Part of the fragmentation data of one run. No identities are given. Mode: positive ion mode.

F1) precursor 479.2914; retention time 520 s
Small (0-10%): 284.2676, 476.2827 | Large (10-100%): 283.2630, 479.2901

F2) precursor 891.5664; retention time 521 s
Small (0-10%): 133.0854, 283.2628, 284.2661, 285.2702, 311.2961, 585.5253, 586.5282, 629.5496, 630.5521, 631.5560, 887.6107, 888.6174 | Large (10-100%): 891.5642

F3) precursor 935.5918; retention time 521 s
Small (0-10%): 133.0857, 177.1120, 184.0746, 188.0926, 227.2022, 283.0162, 284.2657, 285.2712, 286.9901, 311.2926, 326.0632, 627.5446, 628.5403, 629.5469, 630.5302, 653.5380, 914.6233, 915.6214, 931.6251, 933.5363 | Large (10-100%): 283.2625, 935.5906

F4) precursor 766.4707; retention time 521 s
Small (0-10%): 89.0582, 95.0859, 119.0871, 125.0007, 133.0852, 135.1148, 146.9837, 185.0782, 186.0759, 203.1797, 267.2702, 287.1461, 330.2828, 340.2981, 349.1909, 393.2106, 437.2340, 481.2566, 569.3151, 571.4112, 627.5291, 628.5266, 709.5130, 710.5195, 741.3851, 744.4482, 763.4565, 763.9637, 764.4620 | Large (10-100%): 184.0737, 311.2953, 312.2982, 339.2891, 625.5172, 626.5233, 766.4667

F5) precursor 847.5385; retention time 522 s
Small (0-10%): 133.0842, 184.0733, 283.2647, 284.2668, 285.2693, 311.2947 | Large (10-100%): 847.5394

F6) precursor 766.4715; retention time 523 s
Small (0-10%): 86.0969, 89.0601, 124.9940, 133.0850, 146.9829, 185.0774, 186.0775, 247.2385, 264.2724, 265.2517, 313.3040, 330.2778, 340.2948, 349.1833, 437.2335, 439.2675, 481.2575, 563.5440, 585.5329, 627.5336, 700.4228, 707.5099, 709.5158, 710.5143, 763.4590, 763.5956, 763.9564, 764.4771, 764.9542 | Large (10-100%): 184.0737, 311.2954, 312.2994, 339.2891, 625.5190, 626.5223, 766.4673

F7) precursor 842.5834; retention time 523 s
Small (0-10%): 124.9998, 133.0858, 146.9835, 155.0699, 177.1095, 185.0753, 186.0778, 227.2015, 243.1227, 285.2732, 311.2973, 327.2873, 341.3085, 349.1845, 654.5587, 655.5623, 656.5755, 657.5759, 723.4973, 782.5627, 783.5767, 788.4763, 810.4934, 810.9948, 811.4973, 825.5523, 826.5632, 838.6337, 839.5345, 839.6357, 840.6484, 840.9850, 842.5878 | Large (10-100%): 184.0737, 283.2638, 284.2677

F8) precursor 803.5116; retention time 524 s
Small (0-10%): 89.0606, 104.1075, 124.9996, 133.0848, 185.0761, 283.2639, 284.2690, 285.2692, 311.2950, 312.2988, 766.4749, 766.9698, 800.5739 | Large (10-100%): 184.0732, 803.5116

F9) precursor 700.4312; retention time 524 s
Small (0-10%): 89.0595, 109.0967, 124.9989, 133.0840, 175.0969, 177.1110, 185.0755, 186.0782, 199.1680, 227.2020, 228.2096, 312.3011, 313.3003, 335.2617, 337.2747, 338.2750, 339.2852, 393.2101, 437.2347, 697.4229, 698.9233 | Large (10-100%): 184.0732, 311.2934, 700.4285

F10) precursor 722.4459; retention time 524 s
Small (0-10%): 125.0009, 133.0859, 185.0770, 312.2981, 335.2543, 337.2731, 579.5348, 719.4297, 720.5887 | Large (10-100%): 184.0734, 311.2944, 722.4404

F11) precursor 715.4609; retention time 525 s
Small (0-10%): 89.0610, 124.9962, 133.0871, 185.0751, 199.1698, 200.1729, 227.2004, 283.2621, 284.2652, 285.2633, 311.2935, 312.3000, 573.4898, 678.4161 | Large (10-100%): 184.0727, 715.4602

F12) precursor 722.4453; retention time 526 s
Small (0-10%): 124.9991, 185.0756, 312.2996, 337.2711, 338.2768, 363.2872, 579.5375, 720.5900 | Large (10-100%): 184.0732, 311.2948, 722.4417

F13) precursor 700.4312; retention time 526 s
Small (0-10%): 89.0597, 124.9997, 133.0862, 185.0766, 199.1691, 227.2030, 312.3003, 335.2534, 337.2762, 339.2877 | Large (10-100%): 184.0734, 311.2966, 700.4278

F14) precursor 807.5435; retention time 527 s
Small (0-10%): 124.9993, 146.9817, 185.0769, 207.9958, 283.2625, 284.2669, 285.2690, 804.5218 | Large (10-100%): 184.0735, 807.5444

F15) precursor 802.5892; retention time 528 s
Small (0-10%): 124.9950, 133.0858, 146.9842, 177.1141, 185.0778, 186.0726, 195.0017, 199.1692, 227.2006, 228.2060, 285.2725, 361.2758, 415.3393, 619.4743, 623.4942, 785.5870, 786.5615, 799.5363, 800.5382, 800.6159, 802.5871 | Large (10-100%): 184.0733, 283.2634, 284.2667

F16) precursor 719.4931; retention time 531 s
Small (0-10%): 124.9973, 185.0780, 283.2649, 311.2934, 337.2744, 575.5034, 716.4601, 717.4662 | Large (10-100%): 184.0735, 719.4923

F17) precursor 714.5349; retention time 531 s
Small (0-10%): 133.0893, 325.2629, 659.4095, 712.9397 | Large (10-100%): 184.0723, 283.2639, 284.2687, 575.5052

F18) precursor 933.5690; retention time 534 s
Small (0-10%): 89.0583, 133.0877, 155.1457, 171.1388, 177.1124, 184.0709, 188.0952, 200.1738, 220.0383, 228.2048, 255.2329, 268.0608, 286.0653, 305.1536, 326.0626, 341.3069, 349.1842, 437.2375, 481.2565, 525.2811, 569.3148, 629.5379, 846.5654, 847.5681, 911.5430, 912.5601, 923.0720, 930.5590, 931.0805, 931.5914, 932.0639 | Large (10-100%): 199.1696, 227.2009, 627.5352, 628.5379, 933.5679

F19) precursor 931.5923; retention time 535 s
Small (0-10%): 89.0608, 177.1120, 184.0751, 188.0905, 203.1780, 220.0391, 229.2085, 256.2339, 331.1750, 349.1798, 375.1995, 393.2091, 437.2373, 463.2579, 569.3138, 575.3800, 613.3403, 846.5695, 847.5665, 867.5276, 868.0290, 922.5746, 923.0756, 928.5756 | Large (10-100%): 133.0857, 171.1396, 199.1693, 200.1743, 227.2013, 228.2025, 255.2320, 341.3042, 627.5350, 628.5411, 629.5439, 931.5910

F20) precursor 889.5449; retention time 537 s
Small (0-10%): 89.0596, 133.0856, 155.1437, 171.1390, 172.1428, 177.1125, 183.1750, 184.0753, 200.1728, 228.2045, 255.2339, 256.2375, 283.0178, 305.2855, 341.3076, 349.1854, 419.2305, 437.2353, 481.2600, 525.2875, 569.3151, 585.5251, 586.5298, 587.5435, 619.3984, 627.5395, 630.5542, 631.5574, 878.5519, 886.5378, 887.0556, 887.5612 | Large (10-100%): 199.1696, 227.2012, 629.5525, 889.5418

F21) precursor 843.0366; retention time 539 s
Small (0-10%): 89.0613, 133.0856, 155.1429, 177.1118, 181.0849, 183.1753, 185.0777, 186.0777, 221.1405, 229.2065, 256.2384, 287.1461, 305.1569, 331.1758, 349.1856, 375.2047, 393.2149, 419.2310, 438.2372, 481.2626, 525.2897, 656.5693, 657.5778, 834.5284, 840.5814, 840.6389, 843.0292 | Large (10-100%): 171.1384, 184.0739, 199.1694, 200.1727, 227.2014, 228.2039, 255.2330, 655.5617, 839.6377

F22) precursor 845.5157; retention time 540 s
Small (0-10%): 89.0608, 133.0861, 137.1324, 155.1446, 171.1375, 172.1415, 177.1117, 183.1739, 184.0732, 185.0738, 200.1727, 228.2039, 229.2104, 256.2351, 261.1329, 305.1547, 349.1832, 393.2108, 437.2379, 459.2951, 463.2556, 481.2604, 525.2883, 656.5632, 657.5785, 779.9736, 823.5092, 824.0037, 842.5025, 843.0328, 843.5218, 844.0157 | Large (10-100%): 199.1700, 227.2009, 255.2324, 845.5152

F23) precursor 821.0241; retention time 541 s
Small (0-10%): 89.0604, 95.0857, 109.0988, 131.0660, 155.1445, 177.1107, 183.1754, 185.0772, 199.0979, 221.1366, 229.2083, 243.1236, 256.2347, 261.1269, 287.1471, 305.1562, 305.9833, 331.1734, 349.1836, 375.1971, 437.2338, 463.2545, 481.2649, 525.2875, 575.3760, 632.5707, 633.5669, 818.6124 | Large (10-100%): 133.0857, 171.1378, 184.0733, 199.1694, 200.1729, 227.2006, 228.2046, 255.2318

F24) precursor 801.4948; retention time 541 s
Small (0-10%): 89.0597, 95.0881, 133.0862, 155.0714, 155.1420, 171.1376, 177.1111, 183.1751, 185.0777, 200.1734, 228.2035, 255.2323, 256.2378, 283.9998, 287.1500, 305.1609, 331.1741, 349.1802, 393.2058, 415.2675, 437.2341, 459.2968, 481.2619, 525.2853, 619.4017, 779.4650, 798.4775, 798.6357, 798.9842, 799.4851, 799.9885 | Large (10-100%): 184.0733, 199.1693, 227.2005, 801.4890

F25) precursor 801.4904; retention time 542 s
Small (0-10%): 89.0596, 109.1028, 133.0857, 155.1448, 171.1383, 172.1421, 177.1111, 183.1741, 185.0749, 200.1713, 228.2047, 229.2095, 255.2324, 256.2352, 261.1321, 283.9999, 305.1569, 331.1771, 349.1837, 361.2697, 393.2116, 415.2691, 437.2354, 481.2604, 603.5363, 619.4083, 779.4707, 798.4319, 798.4820, 798.9815, 799.4761, 799.9846 | Large (10-100%): 184.0737, 199.1697, 227.2010, 801.4896

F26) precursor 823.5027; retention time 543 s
Small (0-10%): 86.0941, 89.0593, 95.0858, 133.0872, 146.9787, 155.1432, 172.1423, 177.1100, 183.1761, 185.0768, 200.1733, 227.1550, 228.2039, 256.2357, 305.1633, 305.9803, 349.1828, 393.2073, 437.2333, 443.3043, 459.2975, 481.2600, 525.2896, 757.4719, 779.4771, 779.9803, 801.4916, 820.4899, 821.0098, 821.5160 | Large (10-100%): 171.1375, 184.0742, 199.1692, 227.2012, 255.2327, 823.5018

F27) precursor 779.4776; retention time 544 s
Small (0-10%): 89.0604, 95.0862, 133.0845, 146.9816, 155.1419, 171.1370, 172.1409, 183.1736, 185.0769, 200.1726, 228.2041, 243.1221, 255.2317, 256.2374, 389.3076, 392.2894, 437.2368, 481.2641, 573.4875, 577.5161, 595.4684, 599.4975, 600.5139, 605.5549, 719.4665, 722.5468, 723.4954, 724.4975, 741.3892, 776.4628, 776.9738, 777.4559 | Large (10-100%): 184.0741, 199.1699, 227.2001, 779.4754

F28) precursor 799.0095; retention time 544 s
Small (0-10%): 133.0851, 146.9847, 155.1413, 172.1371, 177.1102, 185.0768, 186.0761, 195.0033, 200.1703, 228.2072, 256.2348, 437.2376, 459.2884, 481.2667, 525.2883, 655.5842, 795.6121, 796.6190 | Large (10-100%): 171.1371, 184.0732, 199.1694, 227.2010, 255.2318

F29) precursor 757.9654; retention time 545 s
Small (0-10%): 124.9994, 171.1395, 185.0767, 199.1691, 227.2010, 255.2325 | Large (10-100%): 184.0735, 757.9641

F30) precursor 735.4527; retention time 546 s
Small (0-10%): 89.0589, 95.0854, 104.1057, 109.1006, 125.0002, 133.0852, 137.1318, 155.1446, 156.1468, 171.1355, 177.1128, 183.1747, 185.0742, 186.0736, 200.1743, 217.1048, 228.2038, 229.2084, 255.2328, 287.1515, 340.2968, 341.2940, 349.1844, 359.2582, 393.2135, 437.2355, 599.5049, 732.5795, 732.9398, 733.5909, 733.9459 | Large (10-100%): 184.0734, 199.1691, 227.2001, 735.4490

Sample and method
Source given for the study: food metagenome
Mass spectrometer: maXis
Extract: ethanol
Method: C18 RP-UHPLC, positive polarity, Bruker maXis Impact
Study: GFOP - Food - Plate5 meat
